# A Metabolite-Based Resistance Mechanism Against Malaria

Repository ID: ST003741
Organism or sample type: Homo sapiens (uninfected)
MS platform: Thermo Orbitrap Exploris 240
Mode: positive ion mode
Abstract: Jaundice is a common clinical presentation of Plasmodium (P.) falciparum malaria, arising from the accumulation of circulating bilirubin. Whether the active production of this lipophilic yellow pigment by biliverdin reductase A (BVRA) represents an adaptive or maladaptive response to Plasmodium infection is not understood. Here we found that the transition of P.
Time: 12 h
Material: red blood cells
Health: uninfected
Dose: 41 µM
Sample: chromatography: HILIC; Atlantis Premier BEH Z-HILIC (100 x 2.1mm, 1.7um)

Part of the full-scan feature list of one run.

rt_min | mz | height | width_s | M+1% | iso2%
17.19 | 840.3876 | 5.7e5 | 9 | - | -
17.19 | 840.9445 | 4.7e5 | 11 | - | -
17.19 | 838.9973 | 3.9e5 | 6 | - | -
17.19 | 847.0522 | 2.8e5 | 15 | - | -
17.19 | 805.6346 | 2.6e5 | 24 | - | -
17.19 | 794.5240 | 2.2e5 | 13 | - | -
17.19 | 795.1048 | 1.6e5 | 10 | - | -
17.19 | 845.8284 | 1.5e5 | 24 | - | -
17.19 | 887.2322 | 1.4e5 | 22 | - | -
17.19 | 760.4989 | 1.1e5 | 9 | - | -
17.19 | 93.5007 | 1.1e5 | 26 | - | -
17.21 | 894.2315 | 3.3e5 | 15 | - | -
17.21 | 850.5038 | 3.3e5 | 11 | - | -
17.21 | 800.0501 | 3.1e5 | 41 | - | -
17.21 | 894.2893 | 2.8e5 | 21 | - | -
17.21 | 796.0528 | 2.8e5 | 19 | - | -
17.21 | 857.7692 | 2.4e5 | 28 | - | -
17.21 | 805.7403 | 2.3e5 | 24 | - | -
17.21 | 837.1638 | 2.3e5 | 8 | - | -
17.21 | 836.3871 | 2.0e5 | 9 | - | -
17.21 | 896.4679 | 1.7e5 | 11 | - | -
17.21 | 846.5500 | 1.6e5 | 5 | - | -
17.21 | 88.5621 | 1.4e5 | 36 | - | -
17.21 | 795.4732 | 1.4e5 | 16 | - | -
17.21 | 849.4422 | 1.2e5 | 12 | - | -
17.21 | 714.8094 | 1.2e5 | 10 | - | -
17.22 | 841.8331 | 4.4e5 | 7 | 80 | -
17.22 | 894.0537 | 3.2e5 | 17 | - | -
17.22 | 857.6687 | 2.7e5 | 22 | - | -
17.22 | 797.7895 | 2.6e5 | 42 | - | -
17.22 | 756.6001 | 2.6e5 | 16 | - | -
17.22 | 799.8923 | 2.5e5 | 34 | - | -
17.22 | 882.4092 | 2.3e5 | 19 | - | -
17.22 | 837.2181 | 2.2e5 | 9 | - | -
17.22 | 882.2961 | 1.9e5 | 10 | - | -
17.22 | 794.3148 | 1.8e5 | 16 | - | -
17.22 | 896.3472 | 1.6e5 | 17 | - | -
17.22 | 887.5284 | 1.5e5 | 8 | - | -
17.22 | 847.9408 | 1.5e5 | 9 | - | -
17.22 | 840.7768 | 1.4e5 | 10 | - | -
17.22 | 798.8419 | 1.3e5 | 19 | - | -
17.22 | 210.1097 | 1.0e5 | 16 | - | -
17.24 | 723.4787 | 2.4e5 | 28 | - | -
17.24 | 756.4504 | 2.3e5 | 11 | - | -
17.24 | 802.3651 | 1.7e5 | 8 | - | -
17.24 | 688.5473 | 1.5e5 | 12 | - | -
17.24 | 894.9337 | 1.3e5 | 7 | - | -
17.24 | 88.5562 | 1.3e5 | 33 | - | -
17.24 | 803.4698 | 1.3e5 | 9 | - | -
17.25 | 799.5803 | 5.6e5 | 8 | - | -
17.25 | 800.3657 | 3.2e5 | 19 | - | -
17.25 | 882.4651 | 2.9e5 | 11 | - | -
17.25 | 779.4263 | 2.9e5 | 35 | - | -
17.25 | 797.8947 | 2.9e5 | 22 | - | -
17.25 | 891.4679 | 2.7e5 | 16 | 88 | -
17.25 | 843.2186 | 2.7e5 | 8 | - | -
17.25 | 889.5274 | 2.6e5 | 9 | - | -
17.25 | 890.1164 | 2.4e5 | 14 | - | -
17.25 | 793.9453 | 2.1e5 | 11 | - | -
17.25 | 846.6623 | 1.8e5 | 6 | 156 | -
17.25 | 848.3855 | 1.7e5 | 5 | - | -
17.25 | 837.4973 | 1.5e5 | 7 | - | -
17.25 | 795.6820 | 1.3e5 | 7 | - | -
17.25 | 882.2415 | 1.0e5 | 10 | - | -
17.27 | 779.6087 | 5.3e5 | 12 | - | -
17.27 | 779.5176 | 3.8e5 | 23 | - | -
17.27 | 799.7385 | 3.3e5 | 11 | - | -
17.27 | 799.7876 | 2.9e5 | 16 | - | -
17.27 | 841.9432 | 2.3e5 | 11 | - | -
17.27 | 839.6636 | 2.2e5 | 12 | - | -
17.27 | 758.6003 | 2.0e5 | 14 | - | -
17.27 | 805.5825 | 1.9e5 | 8 | - | -
17.27 | 896.5850 | 1.8e5 | 5 | - | -
17.27 | 885.3492 | 1.1e5 | 5 | - | -
17.28 | 721.0961 | 3.7e5 | 7 | - | -
17.28 | 857.2679 | 3.3e5 | 29 | - | -
17.28 | 893.9369 | 2.3e5 | 9 | - | -
17.28 | 758.3998 | 2.1e5 | 7 | - | -
17.28 | 892.7623 | 1.6e5 | 13 | - | -
17.28 | 801.9424 | 1.5e5 | 7 | - | -
17.28 | 850.1676 | 1.5e5 | 14 | - | -
17.28 | 798.7376 | 1.4e5 | 8 | - | -
17.30 | 846.8850 | 2.9e5 | 8 | - | -
17.30 | 887.4672 | 2.8e5 | 13 | - | -
17.30 | 721.4779 | 2.8e5 | 12 | - | -
17.30 | 885.5772 | 2.8e5 | 16 | - | -
17.30 | 802.5783 | 2.8e5 | 7 | - | -
17.30 | 797.9991 | 2.5e5 | 9 | - | -
17.30 | 893.5866 | 2.4e5 | 13 | - | -
17.30 | 794.5776 | 2.3e5 | 8 | - | -
17.30 | 800.4710 | 2.1e5 | 7 | - | -
17.30 | 837.4420 | 1.6e5 | 6 | - | -
17.30 | 756.2508 | 1.3e5 | 10 | - | -
17.30 | 758.2496 | 1.2e5 | 5 | - | -
17.30 | 760.5489 | 1.1e5 | 10 | - | -
17.31 | 888.3507 | 2.9e5 | 58 | - | -
17.31 | 64.0156 | 2.6e5 | 102 | - | -
17.31 | 841.8908 | 2.2e5 | 6 | - | -
17.31 | 839.3323 | 2.1e5 | 8 | 72 | -
17.31 | 885.5206 | 1.8e5 | 7 | 104 | -
17.31 | 838.5529 | 1.5e5 | 8 | - | -
17.31 | 887.6451 | 1.5e5 | 7 | - | -
17.31 | 795.1577 | 1.5e5 | 7 | - | -
17.31 | 887.1734 | 1.4e5 | 11 | - | -
17.31 | 882.3534 | 1.3e5 | 8 | - | -
17.31 | 894.8224 | 1.2e5 | 12 | - | -
17.31 | 801.1545 | 1.1e5 | 9 | - | -
17.33 | 798.5798 | 3.2e5 | 6 | - | -
17.33 | 893.9948 | 2.8e5 | 27 | - | -
17.33 | 890.1756 | 2.1e5 | 11 | - | -
17.33 | 805.5311 | 2.0e5 | 10 | - | -
17.33 | 714.6418 | 2.0e5 | 21 | - | -
17.33 | 839.4990 | 2.0e5 | 14 | - | -
17.33 | 889.2346 | 1.9e5 | 8 | - | -
17.33 | 793.9980 | 1.9e5 | 16 | 61 | -
17.33 | 802.4709 | 1.7e5 | 20 | - | -
17.33 | 846.1648 | 1.7e5 | 6 | - | -
17.33 | 192.9759 | 1.7e5 | 47 | - | -
17.33 | 891.4122 | 1.7e5 | 8 | - | -
17.33 | 845.8870 | 1.5e5 | 11 | - | -
17.33 | 896.4095 | 1.5e5 | 11 | - | -
17.33 | 839.2832 | 1.3e5 | 16 | - | -
17.33 | 194.9747 | 1.2e5 | 25 | - | -
17.33 | 839.2215 | 1.2e5 | 13 | - | -
17.33 | 846.8307 | 1.1e5 | 11 | - | -
17.33 | 896.8781 | 1.1e5 | 7 | - | -
17.35 | 857.5686 | 3.9e5 | 16 | - | -
17.35 | 794.0512 | 2.7e5 | 9 | - | -
17.35 | 799.0528 | 2.5e5 | 13 | - | -
17.35 | 850.3374 | 2.4e5 | 15 | - | -
17.35 | 779.7910 | 2.3e5 | 23 | - | -
17.35 | 887.3492 | 1.9e5 | 16 | - | -
17.35 | 892.5278 | 1.6e5 | 8 | - | -
17.35 | 837.8852 | 1.5e5 | 5 | - | -
17.35 | 837.1079 | 1.4e5 | 12 | - | -
17.35 | 758.5013 | 1.4e5 | 11 | - | -
17.35 | 893.6439 | 1.3e5 | 14 | - | -
17.35 | 795.3680 | 1.2e5 | 8 | - | -
17.35 | 838.6121 | 1.1e5 | 10 | - | -
17.35 | 98.9810 | 9.4e4 | 11 | - | -
17.35 | 98.9614 | 8.4e4 | 7 | - | -
17.36 | 857.1678 | 3.3e5 | 4 | - | -
17.36 | 891.8798 | 2.4e5 | 16 | - | -
17.36 | 846.7197 | 2.4e5 | 11 | - | -
17.36 | 805.7934 | 2.1e5 | 13 | - | -
17.36 | 885.7991 | 2.1e5 | 11 | - | -
17.36 | 887.9982 | 1.9e5 | 9 | - | -
17.36 | 802.3664 | 1.9e5 | 7 | - | -
17.36 | 795.5797 | 1.7e5 | 11 | - | -
17.36 | 896.6424 | 1.6e5 | 8 | - | -
17.36 | 885.6866 | 1.4e5 | 11 | - | -
17.36 | 758.3022 | 1.3e5 | 9 | - | -
17.36 | 758.3505 | 1.2e5 | 7 | - | -
17.36 | 849.2738 | 1.0e5 | 6 | - | -
17.36 | 760.1493 | 9.2e4 | 7 | - | -
17.38 | 190.9791 | 2.7e5 | 51 | - | -
17.38 | 889.4688 | 1.9e5 | 8 | - | -
17.38 | 887.5872 | 1.9e5 | 11 | - | -
17.38 | 839.7209 | 1.8e5 | 17 | - | -
17.38 | 842.0010 | 1.5e5 | 9 | - | -
17.38 | 894.6437 | 1.2e5 | 5 | - | -
17.38 | 146.1650 | 8.7e4 | 12 | - | -
17.39 | 794.9473 | 2.4e5 | 10 | - | -
17.39 | 795.5246 | 1.7e5 | 9 | - | -
17.39 | 151.0963 | 1.1e5 | 75 | - | -
17.39 | 760.0480 | 1.1e5 | 9 | - | -
17.39 | 845.7716 | 9.3e4 | 7 | - | -
17.39 | 793.3148 | 8.8e4 | 5 | - | -
17.39 | 352.2455 | 8.1e4 | 6 | - | -
17.41 | 896.5240 | 1.9e5 | 6 | - | -
17.41 | 839.7777 | 1.6e5 | 5 | - | -
17.41 | 794.2604 | 1.6e5 | 10 | - | -
17.41 | 798.6320 | 1.6e5 | 9 | - | -
17.41 | 840.8344 | 1.5e5 | 5 | - | -
17.41 | 837.3320 | 1.3e5 | 6 | - | -
17.41 | 759.8007 | 1.2e5 | 7 | - | -
17.42 | 69.0446 | 6.6e4 | 53 | - | -
17.44 | 844.1658 | 2.0e5 | 6 | - | -
17.44 | 793.9476 | 1.2e5 | 6 | - | -
17.44 | 896.5853 | 8.4e4 | 7 | - | -
17.45 | 798.2122 | 1.2e5 | 6 | - | -
17.45 | 846.7763 | 1.1e5 | 6 | - | -
17.45 | 889.2930 | 9.7e4 | 7 | - | -
17.47 | 888.3511 | 6.8e4 | 6 | - | -
17.48 | 374.3010 | 9.1e4 | 49 | - | -
17.50 | 90.0911 | 9.9e4 | 74 | - | -
17.50 | 846.6630 | 6.7e4 | 7 | - | -
17.51 | 159.1490 | 6.6e4 | 14 | - | -
17.51 | 126.0548 | 5.9e4 | 43 | - | -
17.53 | 139.1228 | 2.3e5 | 27 | - | -
17.53 | 182.1650 | 1.3e5 | 24 | - | -
17.53 | 843.8908 | 6.9e4 | 3 | - | -
17.54 | 115.1228 | 5.6e5 | 20 | 6 | -
17.54 | 113.1072 | 5.3e5 | 45 | 7 | -
17.54 | 194.1173 | 3.0e5 | 22 | - | -
17.54 | 184.1806 | 2.1e5 | 17 | 14 | -
17.56 | 116.1069 | 1.2e5 | 23 | - | -
17.56 | 156.1494 | 9.4e4 | 18 | - | -
17.57 | 114.0912 | 1.4e5 | 103 | - | -
17.62 | 143.1542 | 1.1e5 | 20 | - | -
